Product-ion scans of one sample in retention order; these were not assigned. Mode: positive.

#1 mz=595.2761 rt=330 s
89.058:104 117.084:83 119.083:78 120.101:72 129.056:91 133.088:75 135.082:102 145.099:88 153.050:110 169.123:75 171.120:83 175.145:118 177.114:88 210.117:91 241.196:72 283.185:99 293.198:78 297.027:83 319.264:75 338.196:123 395.271:112 415.208:80 423.216:80 452.359:75 466.933:102 476.229:75 485.035:75 510.684:94 515.371:75 535.243:179 537.310:91 549.227:75 551.974:91 569.239:75 593.288:78 595.276:999

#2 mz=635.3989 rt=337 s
79.022:13 89.057:18 119.086:11 123.028:11 128.115:13 133.087:11 157.109:11 161.136:14 177.112:19 178.117:12 188.059:11 199.169:42 200.176:45 201.078:13 203.181:11 207.053:11 219.087:11 235.107:17 255.179:11 257.181:13 275.129:12 281.060:12 290.207:11 341.665:12 437.250:15 461.780:11 497.266:14 498.285:15 556.440:11 580.009:18 591.389:11 610.266:14 615.414:19 632.438:45 633.394:13 635.397:999

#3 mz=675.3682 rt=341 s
89.062:118 95.084:105 109.105:83 133.087:219 159.133:73 185.129:93 188.102:91 189.053:75 199.172:367 201.168:107 225.165:77 243.144:140 251.153:101 265.165:101 273.227:71 279.842:69 299.203:162 300.202:73 317.069:71 317.213:91 320.900:83 323.204:73 343.177:164 348.802:73 349.182:999 350.183:93 359.223:168 367.191:221 368.191:99 397.262:89 419.241:174 453.282:115 539.276:111 599.305:205 665.019:89 671.608:71

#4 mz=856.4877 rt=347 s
95.045:117 117.068:138 164.119:107 171.117:136 179.086:140 184.124:133 193.107:190 195.118:136 197.133:397 198.137:247 199.149:136 201.099:102 207.090:326 213.163:392 221.122:124 223.145:521 232.111:112 235.097:640 247.145:283 265.158:166 266.163:114 283.173:319 284.173:100 291.135:181 301.180:105 348.218:136 352.178:131 408.231:145 436.234:999 437.236:150 493.258:109 697.374:131 793.366:147 853.373:233 853.446:112 854.373:114

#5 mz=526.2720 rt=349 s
81.069:86 89.058:95 95.084:166 103.040:54 133.103:69 139.110:63 149.136:49 174.141:46 177.109:49 203.181:267 215.178:71 221.190:52 233.181:59 246.046:48 261.220:74 263.203:71 285.178:86 289.220:61 343.226:52 345.203:579 346.207:75 364.203:75 403.236:89 405.226:690 406.229:153 411.165:60 450.272:52 465.243:673 466.250:237 467.250:76 471.313:56 495.306:49 517.458:48 523.288:256 524.287:106 526.270:999

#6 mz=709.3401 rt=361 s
89.058:105 106.921:76 133.089:152 134.089:60 177.164:62 187.147:63 219.117:78 235.148:87 265.138:80 288.181:78 289.212:65 336.276:62 370.238:71 385.187:89 397.239:62 409.241:63 410.244:63 430.416:76 469.263:167 470.254:120 474.296:76 479.242:63 515.936:63 529.274:180 530.283:65 541.338:72 589.298:165 589.386:67 649.316:198 650.321:103 651.339:67 651.383:91 691.474:78 706.943:85 707.456:109 709.347:999

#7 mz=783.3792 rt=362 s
127.068:78 131.080:99 133.085:94 147.120:103 155.084:78 175.149:75 182.124:67 185.134:126 186.151:71 300.199:69 303.187:75 348.718:71 433.203:80 440.240:69 479.275:78 483.282:107 541.315:73 543.294:82 601.347:94 603.329:103 627.059:71 663.338:82 665.379:78 712.348:76 721.372:69 722.390:71 723.347:164 741.351:92 766.113:71 779.383:160 780.372:174 781.397:682 781.506:229 781.553:76 781.613:101 783.379:999

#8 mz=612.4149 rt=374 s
85.101:49 87.043:40 89.059:173 121.065:59 127.149:37 133.085:177 144.078:26 165.092:37 166.092:40 175.099:23 177.113:128 188.103:22 209.117:36 221.138:32 227.201:999 228.204:113 232.129:34 247.206:78 265.162:37 276.156:27 291.233:73 298.171:25 374.762:22 495.256:26 540.831:60 541.330:42 543.311:33 597.421:169 598.418:46 603.902:156 604.407:150 604.907:53 606.387:90 606.882:42 609.323:26 612.415:322

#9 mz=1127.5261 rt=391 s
143.083:47 145.111:48 159.120:66 171.117:48 185.131:51 187.148:48 195.117:47 197.131:38 237.167:42 303.216:46 385.291:55 406.260:35 479.292:44 725.847:36 767.401:39 827.404:86 885.461:39 887.432:48 888.452:35 946.493:52 947.470:120 948.465:40 1007.416:35 1007.495:48 1008.484:44 1064.536:45 1065.509:40 1067.521:59 1068.516:103 1069.548:35 1123.609:73 1123.693:36 1124.577:102 1125.463:48 1125.551:259 1127.530:999

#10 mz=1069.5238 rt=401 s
117.067:35 119.087:38 133.099:47 145.100:53 147.118:32 159.113:38 169.100:45 173.136:32 197.128:48 263.175:34 305.223:36 387.296:39 508.355:56 628.396:33 657.346:31 709.392:73 769.416:154 770.431:59 829.437:138 830.434:68 889.450:76 889.526:37 891.468:35 949.419:41 949.496:74 950.444:37 950.493:36 1007.516:40 1008.535:35 1009.508:85 1010.511:74 1012.507:42 1065.519:80 1065.572:62 1067.543:404 1069.526:999

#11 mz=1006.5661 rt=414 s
143.087:233 164.148:294 173.135:448 183.118:383 197.137:280 201.162:261 213.165:261 214.169:252 225.161:243 253.198:308 255.219:280 355.183:261 389.316:518 447.352:345 449.339:257 507.378:415 509.364:271 569.381:458 591.366:331 592.357:322 651.382:364 711.414:556 712.408:247 770.440:233 771.418:271 823.448:247 831.442:355 887.516:280 889.500:252 891.463:425 918.002:266 949.514:401 951.501:999 952.484:406 1004.597:369 1006.552:859

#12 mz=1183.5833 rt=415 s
143.087:55 209.190:44 213.164:70 222.138:41 223.145:44 248.221:41 353.380:55 705.453:59 763.429:42 764.439:45 823.464:48 881.515:58 883.476:71 943.503:83 944.516:76 1001.515:54 1003.539:75 1004.539:108 1004.595:43 1005.562:42 1061.570:76 1062.598:50 1063.587:75 1064.557:65 1121.584:71 1122.557:70 1123.585:139 1124.574:121 1148.616:55 1179.517:58 1179.626:144 1179.683:43 1180.580:105 1180.708:64 1181.610:364 1183.600:999

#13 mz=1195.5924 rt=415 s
133.091:54 145.095:57 147.105:72 163.151:57 169.102:83 173.132:87 177.110:71 197.108:60 197.136:83 207.117:54 209.128:54 233.126:55 255.177:58 337.210:61 464.790:66 514.338:68 516.325:79 525.299:75 627.362:63 655.396:61 835.451:77 955.492:55 956.518:109 984.508:57 1015.550:82 1075.538:160 1135.587:205 1136.558:173 1137.596:105 1155.542:57 1180.710:57 1181.766:57 1191.635:151 1192.612:80 1192.662:87 1195.585:999

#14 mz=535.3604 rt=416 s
89.057:58 120.090:62 121.107:60 126.061:52 127.107:45 130.001:48 147.112:50 151.110:58 163.156:60 164.012:83 171.116:57 171.138:88 177.097:53 183.074:70 194.161:60 199.054:42 226.183:82 228.099:72 233.182:48 239.198:53 267.204:53 326.731:53 344.171:60 349.758:58 355.263:52 385.088:77 402.105:45 419.233:50 431.059:45 468.244:53 470.388:43 505.332:48 515.349:45 533.371:72 533.411:65 535.359:999

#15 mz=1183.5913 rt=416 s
133.084:40 147.119:48 153.069:31 161.124:27 173.128:29 182.107:29 199.150:34 237.204:31 241.195:27 509.309:30 559.011:33 683.447:30 703.418:31 756.408:28 823.468:37 884.490:47 885.467:29 941.535:39 943.507:45 1003.533:78 1004.512:35 1062.585:34 1063.552:59 1064.550:28 1065.559:29 1110.620:31 1121.597:60 1123.563:93 1124.568:66 1124.650:28 1125.029:28 1179.635:124 1180.603:89 1181.073:28 1181.607:357 1183.588:999

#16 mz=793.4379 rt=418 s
80.056:142 87.044:396 133.085:241 177.125:179 221.139:164 231.174:114 231.207:111 261.137:130 273.198:127 325.193:139 367.199:127 414.304:186 415.210:111 451.236:139 462.291:148 493.323:118 513.950:114 553.349:130 610.826:127 648.383:133 679.366:186 683.677:148 713.513:121 733.411:319 734.428:136 735.488:152 739.844:111 750.456:145 772.743:121 773.525:118 789.487:130 790.436:127 790.967:152 791.437:198 791.565:111 793.435:999

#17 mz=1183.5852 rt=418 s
169.103:43 172.118:35 177.168:33 185.134:36 187.145:68 211.160:34 441.352:44 442.369:74 561.385:44 704.417:42 763.423:34 823.456:38 824.468:51 882.510:42 883.476:59 943.508:70 1002.540:50 1003.539:125 1004.466:36 1004.531:99 1061.572:72 1062.562:58 1063.534:109 1064.551:94 1065.542:37 1121.575:83 1122.548:45 1123.556:215 1124.572:75 1125.579:34 1179.591:69 1180.614:122 1181.050:51 1181.607:389 1181.993:34 1183.589:999

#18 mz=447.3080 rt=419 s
81.064:37 89.062:39 97.099:24 120.081:28 135.118:29 137.090:33 144.088:28 149.046:28 149.097:76 149.136:41 165.092:385 166.089:23 167.093:33 187.078:29 203.106:29 220.142:32 221.118:28 233.032:27 263.264:40 276.194:40 283.147:36 294.297:55 327.265:41 329.234:21 359.024:35 361.192:43 367.295:21 376.207:40 418.197:31 427.360:91 428.354:29 429.327:32 444.340:32 445.233:33 445.347:47 447.310:999

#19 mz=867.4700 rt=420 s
89.061:87 95.089:69 149.095:59 161.130:69 172.115:64 177.112:57 227.178:68 231.214:63 300.179:63 366.326:61 507.342:115 564.377:63 565.393:57 567.376:115 592.868:60 623.396:63 625.409:64 627.391:65 683.413:89 684.423:71 685.431:104 687.411:128 688.405:118 745.446:82 747.439:80 803.468:63 806.468:64 807.456:175 808.474:80 863.473:129 863.516:84 864.479:154 864.527:93 864.584:94 865.490:582 867.474:999

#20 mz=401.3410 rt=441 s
79.055:428 97.064:396 109.066:872 153.072:396 178.131:365 186.025:444 189.130:412 191.108:412 219.124:412 227.181:365 256.159:270 265.248:396 285.222:365 299.231:365 314.162:301 327.268:317 331.246:349 353.302:396 359.235:349 362.965:460 365.321:412 373.125:380 381.313:967 382.321:380 383.312:301 399.239:317 399.319:999

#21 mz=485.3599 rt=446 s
113.135:95 121.104:79 133.086:136 147.111:50 149.093:52 151.147:59 162.021:77 165.090:61 175.130:54 189.166:70 195.088:61 210.115:97 226.191:79 229.195:39 239.110:75 250.187:50 305.244:36 336.321:59 358.289:79 369.793:61 409.336:39 410.322:50 426.309:48 427.318:39 427.359:93 428.354:48 482.410:39 482.458:116 483.349:344 485.355:999

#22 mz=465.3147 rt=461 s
93.069:49 107.078:89 111.115:92 149.093:66 159.118:52 165.089:132 177.089:141 189.159:46 203.141:49 205.124:66 207.181:81 210.015:66 222.119:69 229.940:83 235.115:55 300.254:49 342.279:66 345.269:127 346.206:63 405.304:89 409.265:72 409.349:78 411.364:75 412.143:60 412.358:72 421.341:49 426.348:52 427.202:112 427.359:167 428.370:89 430.380:69 431.368:86 445.367:153 449.375:86 463.385:72 465.320:999

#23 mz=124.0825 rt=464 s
123.093:129 124.041:54 124.085:999

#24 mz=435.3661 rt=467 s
80.972:86 98.984:999 99.998:44 111.080:70 149.084:70 153.051:65 155.145:83 161.130:49 179.997:47 235.099:60 267.169:109 291.093:42 319.300:86 330.103:65 352.142:91 353.157:52 433.348:93

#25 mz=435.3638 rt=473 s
95.051:61 97.100:61 98.963:85 98.984:999 116.996:190 133.092:87 151.074:66 165.985:78 183.996:49 191.110:66 202.866:61 205.109:87 207.092:87 214.990:63 216.119:66 239.247:73 353.712:68 367.152:39 378.341:75 397.126:49 402.810:136 415.291:49 433.323:53

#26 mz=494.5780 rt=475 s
81.072:456 83.904:596 89.062:508 98.986:701 115.113:999 129.102:491 132.057:368 137.135:351 174.057:351 175.136:333 176.154:491 191.085:438 199.176:351 231.108:473 239.151:438 268.264:438 292.233:561 315.312:385 373.296:421 407.813:351 435.366:385 437.346:403 441.370:754 443.407:385 468.392:491 471.201:351 476.398:333 478.355:718 492.345:421 492.377:298 492.543:298

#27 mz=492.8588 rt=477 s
98.979:999 115.091:631 117.089:605 133.085:710 161.125:842 173.156:552 186.115:894 193.122:421 214.159:842 242.287:526 251.196:605 304.211:763 310.309:842 315.309:920 341.232:500 371.348:684 416.174:657 431.307:815 433.312:552 435.332:421 445.364:552 475.378:552 476.390:763 489.835:500 490.215:684 491.331:552

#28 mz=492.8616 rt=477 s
81.032:632 81.068:571 137.098:489 149.132:428 173.152:510 175.142:612 177.122:652 192.180:489 221.073:693 223.125:346 249.134:346 270.314:449 302.232:652 323.171:367 343.264:999 371.327:632 377.213:387 384.296:652 391.288:408 429.321:734 432.337:591 433.330:550 446.299:469 455.307:408 473.273:449 474.464:428 477.308:428 478.356:693 481.567:652 488.319:346 490.234:346

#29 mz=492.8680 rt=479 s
81.066:464 96.089:392 98.984:999 111.115:464 116.113:518 153.008:696 155.012:482 166.094:553 173.131:392 187.147:535 233.212:553 259.168:375 267.196:428 270.309:392 289.234:303 292.208:339 314.945:285 389.247:339 431.309:321 459.346:410

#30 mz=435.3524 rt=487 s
98.983:999 107.088:58 116.994:124 180.078:43 197.012:79 213.007:51 215.022:58 228.963:51 229.001:43 283.115:66 285.179:90 296.240:49 311.093:51 331.171:47 379.198:41 407.323:49 414.333:49 416.260:45 433.213:71 433.298:154 433.371:34 435.347:41

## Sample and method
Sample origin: Homo sapiens
Mass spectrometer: maXis
Study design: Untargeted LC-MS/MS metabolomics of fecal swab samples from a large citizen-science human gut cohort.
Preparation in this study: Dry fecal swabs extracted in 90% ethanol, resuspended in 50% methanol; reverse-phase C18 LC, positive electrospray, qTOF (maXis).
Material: feces
Extract: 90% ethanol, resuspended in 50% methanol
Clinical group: unhealthy (not otherwise specified)
Dataset: AmericanGut3K dataset
